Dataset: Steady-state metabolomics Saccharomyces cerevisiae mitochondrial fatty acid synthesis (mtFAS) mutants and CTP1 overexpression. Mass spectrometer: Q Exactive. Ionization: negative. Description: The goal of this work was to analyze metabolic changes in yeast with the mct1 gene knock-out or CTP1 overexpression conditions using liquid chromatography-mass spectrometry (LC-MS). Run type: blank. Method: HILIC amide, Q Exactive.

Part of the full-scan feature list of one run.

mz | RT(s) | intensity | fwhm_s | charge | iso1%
168.078 | 188 | 1.0e6 | 3 | - | -
330.122 | 188 | 1.0e6 | 1 | - | -
162.087 | 188 | 9.9e5 | 5 | - | -
133.016 | 189 | 2.3e6 | 2 | - | -
82.041 | 190 | 5.4e6 | 4 | - | -
82.030 | 190 | 4.6e6 | 2 | - | -
122.040 | 190 | 1.3e6 | 2 | - | -
82.030 | 191 | 5.2e6 | 1 | - | -
134.895 | 192 | 2.9e6 | 2 | - | -
140.026 | 192 | 2.3e6 | 1 | - | -
207.089 | 193 | 1.1e6 | 2 | - | -
142.016 | 193 | 1.4e6 | 5 | - | -
253.121 | 194 | 2.4e6 | 1 | - | -
283.095 | 194 | 1.0e6 | 2 | - | -
158.073 | 194 | 6.6e6 | 14 | - | -
176.083 | 194 | 3.5e6 | 11 | - | -
172.071 | 194 | 3.4e6 | 2 | - | -
178.062 | 194 | 3.3e6 | 2 | - | -
164.083 | 194 | 3.0e6 | 6 | - | -
240.089 | 194 | 2.7e6 | 7 | - | -
147.057 | 194 | 2.5e6 | 24 | - | -
186.067 | 194 | 2.4e6 | 8 | - | -
215.094 | 194 | 2.1e6 | 13 | - | -
232.084 | 194 | 1.9e6 | 2 | - | -
188.083 | 194 | 1.9e6 | 7 | - | -
294.111 | 194 | 1.9e6 | 2 | - | -
145.060 | 194 | 1.9e6 | 4 | - | -
238.073 | 194 | 1.8e6 | 16 | - | -
211.063 | 194 | 1.7e6 | 7 | - | -
270.111 | 194 | 1.6e6 | 2 | - | -
95.062 | 194 | 1.6e6 | 2 | - | -
154.062 | 194 | 1.6e6 | 5 | - | -
193.073 | 194 | 1.6e6 | 7 | - | -
246.100 | 194 | 1.5e6 | 1 | - | -
94.005 | 194 | 1.4e6 | 7 | - | -
192.078 | 194 | 1.4e6 | 11 | - | -
229.073 | 194 | 1.4e6 | 5 | - | -
149.072 | 194 | 1.4e6 | 7 | - | -
163.052 | 194 | 1.4e6 | 7 | - | -
279.100 | 194 | 1.4e6 | 1 | - | -
252.089 | 194 | 1.3e6 | 4 | - | -
190.081 | 194 | 1.3e6 | 3 | - | -
238.110 | 194 | 1.2e6 | 7 | - | -
292.095 | 194 | 1.2e6 | 2 | - | -
184.052 | 194 | 1.1e6 | 4 | - | -
113.036 | 194 | 1.1e6 | 31 | - | -
152.083 | 194 | 1.0e6 | 20 | - | -
210.042 | 194 | 9.4e5 | 13 | - | -
192.042 | 194 | 9.4e5 | 3 | - | -
81.046 | 194 | 5.5e6 | 8 | - | -
106.045 | 194 | 3.7e6 | 5 | - | -
92.029 | 195 | 1.3e6 | 3 | - | -
127.052 | 195 | 1.4e6 | 5 | - | -
306.111 | 195 | 1.3e6 | 3 | - | -
124.015 | 196 | 3.6e6 | 2 | - | -
145.016 | 196 | 3.0e6 | 1 | - | -
134.000 | 196 | 1.1e6 | 4 | - | -
82.030 | 196 | 6.7e6 | 3 | - | -
106.045 | 196 | 3.8e6 | 2 | - | -
133.056 | 196 | 1.3e6 | 3 | - | -
98.036 | 196 | 1.1e6 | 6 | - | -
145.041 | 196 | 9.5e5 | 4 | - | -
91.034 | 197 | 2.9e6 | 14 | - | -
141.067 | 197 | 1.1e6 | 7 | - | -
118.005 | 197 | 3.5e6 | 4 | - | -
226.073 | 197 | 3.3e6 | 13 | - | -
265.084 | 197 | 1.4e6 | 1 | - | -
220.084 | 197 | 1.2e6 | 10 | - | -
157.016 | 197 | 1.1e6 | 7 | - | -
335.137 | 197 | 1.0e6 | 3 | - | -
190.110 | 197 | 9.6e5 | 4 | - | -
154.029 | 197 | 9.3e5 | 3 | - | -
141.021 | 198 | 5.6e6 | 4 | - | -
128.013 | 198 | 1.5e6 | 3 | - | -
106.049 | 198 | 1.3e6 | 3 | - | -
134.895 | 199 | 1.1e6 | 4 | - | -
90.013 | 199 | 1.3e6 | 4 | - | -
131.013 | 199 | 1.2e6 | 8 | - | -
131.045 | 199 | 4.2e6 | 11 | - | -
81.046 | 199 | 3.7e6 | 1 | - | -
131.041 | 199 | 2.5e6 | 2 | - | -
208.063 | 199 | 2.5e6 | 11 | - | -
103.018 | 199 | 1.7e6 | 2 | - | -
101.000 | 199 | 1.1e6 | 3 | - | -
216.053 | 199 | 1.1e6 | 6 | - | -
172.027 | 199 | 1.0e6 | 3 | - | -
80.002 | 199 | 9.8e5 | 3 | - | -
109.005 | 199 | 9.5e5 | 11 | - | -
82.030 | 200 | 6.2e6 | 1 | - | -
106.045 | 200 | 4.0e6 | 1 | - | -
106.005 | 200 | 1.4e6 | 3 | - | -
82.030 | 201 | 6.2e6 | 1 | - | -
145.041 | 203 | 1.2e6 | 3 | - | -
106.049 | 203 | 1.0e6 | 3 | - | -
307.142 | 203 | 9.8e5 | 2 | - | -
82.030 | 203 | 5.9e6 | 2 | - | -
133.056 | 203 | 1.5e6 | 2 | - | -
106.037 | 204 | 2.8e6 | 3 | - | -
229.084 | 205 | 4.5e6 | 2 | - | -
148.063 | 205 | 3.9e6 | 3 | - | -
